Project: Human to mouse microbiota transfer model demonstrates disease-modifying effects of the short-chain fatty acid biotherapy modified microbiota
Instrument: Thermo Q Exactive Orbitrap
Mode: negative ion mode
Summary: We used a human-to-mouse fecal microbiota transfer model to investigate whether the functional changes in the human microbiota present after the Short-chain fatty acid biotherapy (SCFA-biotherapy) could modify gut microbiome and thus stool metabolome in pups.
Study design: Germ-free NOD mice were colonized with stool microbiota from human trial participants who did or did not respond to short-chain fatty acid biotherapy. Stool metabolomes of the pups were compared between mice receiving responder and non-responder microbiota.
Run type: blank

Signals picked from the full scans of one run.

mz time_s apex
235.1702 1649 9.0e5
285.2706 1649 2.3e5
131.0357 1649 2.3e5
207.1390 1649 1.8e5
292.1917 1650 1.1e6
254.0082 1650 4.4e5
157.1232 1650 3.7e5
160.0766 1650 2.3e5
133.0658 1650 2.3e5
512.3448 1650 1.9e5
207.1501 1650 1.7e5
253.2173 1651 1.7e5
714.4755 1651 1.6e5
205.1596 1652 1.3e6
162.3289 1652 3.1e5
236.1283 1652 2.6e5
154.0873 1652 2.2e5
145.1233 1652 2.2e5
213.1860 1652 2.2e5
213.0315 1652 1.9e5
220.1345 1652 1.9e5
129.0920 1652 1.7e5
225.1607 1652 1.0e7
283.2641 1652 8.1e6
739.4972 1652 7.2e6
487.3053 1652 3.2e6
236.1256 1652 3.4e5
222.1583 1652 3.3e5
309.1737 1652 2.9e5
297.2434 1652 2.8e5
159.0845 1652 2.6e5
255.2328 1653 2.2e7
514.3251 1653 1.1e7
227.2015 1653 1.1e7
513.3288 1653 1.0e7
237.1241 1653 7.2e5
381.2028 1653 6.2e5
250.1447 1653 5.0e5
96.9599 1653 3.3e5
282.2521 1653 2.6e5
